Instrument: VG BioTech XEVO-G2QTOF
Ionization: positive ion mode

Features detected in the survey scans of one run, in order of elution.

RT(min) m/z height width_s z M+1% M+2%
3.77 657.332 5.2e2 1 - - -
3.77 139.076 4.9e2 1 - - -
3.77 808.349 1.5e3 3 - - -
3.77 215.128 9.8e2 3 - - -
3.77 209.117 9.2e2 5 - - -
3.77 620.743 9.2e2 1 - - -
3.77 264.154 8.4e2 3 - - -
3.77 1013.420 1.2e3 2 1 85 38
3.77 199.061 6.0e2 3 - - -
3.77 611.758 5.1e2 2 2 60 -
3.77 223.061 1.8e3 4 - - -
3.77 435.148 1.5e3 5 - - -
3.77 827.334 1.1e3 4 - - -
3.77 260.085 1.0e3 3 - - -
3.77 438.236 6.5e2 2 - - -
3.77 818.838 5.6e2 1 - - -
3.77 690.313 5.5e2 1 - - -
3.77 557.244 1.6e3 1 1 29 10
3.77 659.278 1.3e3 2 - - -
3.77 117.070 9.8e2 1 - - -
3.77 297.109 6.9e2 2 - - -
3.77 205.086 5.7e2 1 - - -
3.77 423.147 5.1e2 1 - - -
3.77 266.096 1.1e3 2 - - -
3.77 396.199 9.7e2 2 - - -
3.77 195.104 8.8e2 2 - - -
3.77 73.029 6.3e2 2 - - -
3.78 85.029 1.7e3 3 - - -
3.78 1210.519 1.0e3 2 - - -
3.78 620.751 1.0e3 2 - - -
3.78 157.050 9.8e2 2 - - -
3.78 391.121 9.7e2 1 1 16 -
3.78 414.223 6.3e2 2 - - -
3.78 603.270 6.1e2 2 2 85 -
3.78 816.840 1.8e3 3 - - -
3.78 557.248 1.7e3 3 1 28 9
3.78 325.115 9.3e2 3 - - -
3.78 1012.923 8.1e2 2 2 182 -
3.78 815.838 8.1e2 3 - - -
3.78 818.336 7.7e2 3 - - -
3.78 821.329 7.1e2 2 - - -
3.78 1211.012 7.0e2 2 1 71 -
3.78 1014.937 6.6e2 2 - - -
3.78 491.212 5.0e2 1 1 42 -
3.78 921.421 1.3e3 2 1 42 -
3.78 359.170 1.0e3 3 - - -
3.78 1408.125 5.1e2 2 1 47 -
3.78 245.139 1.4e3 3 - - -
3.78 217.072 1.1e3 4 - - -
3.78 621.245 9.4e2 2 - - -
3.78 155.108 5.6e2 3 - - -
3.78 808.853 1.2e3 4 1 24 -
3.78 428.151 1.2e3 3 - - -
3.78 503.086 7.4e2 1 - - -
3.78 1211.532 6.5e2 2 1 43 -
3.78 657.339 6.4e2 2 - - -
3.78 1210.008 5.9e2 2 - - -
3.78 163.038 5.0e2 2 - - -
3.79 817.838 8.9e2 3 - - -
3.79 491.217 5.1e2 1 - - -
3.79 619.748 1.7e3 3 2 119 -
3.79 806.406 1.2e3 2 - - -
3.79 1013.928 1.0e3 2 1 46 29
3.79 1236.494 6.4e2 1 - - -
3.79 165.055 5.5e2 2 - - -
3.79 501.098 5.3e2 2 - - -
3.79 227.130 7.3e2 2 - - -
3.79 359.176 5.8e2 2 - - -
3.79 808.841 5.5e2 1 - - -
3.79 438.231 6.0e2 1 - - -
3.79 922.412 5.2e2 1 - - -
3.79 417.178 1.4e3 3 - - -
3.79 843.296 8.7e2 2 - - -
3.79 501.092 5.8e2 3 - - -
3.79 359.164 5.4e2 1 - - -
3.80 414.166 8.3e2 5 - - -
3.80 816.822 6.9e2 1 - - -
3.80 706.271 6.3e2 2 - - -
3.80 197.118 8.0e2 4 1 14 -
3.80 611.263 7.2e2 2 2 58 -
3.80 148.048 4.9e2 3 - - -
3.80 620.741 1.0e3 1 - - -
3.80 1013.921 8.1e2 1 - - -
3.80 457.165 1.1e3 1 1 15 -
3.80 438.237 5.0e2 1 - - -
3.80 423.153 5.0e2 3 - - -
3.80 219.175 1.4e3 3 1 17 -
3.81 339.108 8.4e2 4 - - -
3.81 457.153 8.0e2 1 - - -
3.81 203.180 6.1e2 3 - - -
3.81 806.403 7.2e2 1 - - -
3.81 543.230 5.9e2 4 - - -
3.81 504.298 7.9e2 4 - - -
3.81 201.164 1.6e3 3 1 16 -
3.81 381.230 9.0e2 3 - - -
3.82 654.258 5.2e2 2 - - -
3.82 417.171 5.9e2 1 - - -
3.82 197.119 5.3e2 1 - - -
3.83 163.040 7.5e2 2 - - -
3.83 167.107 6.1e2 3 - - -
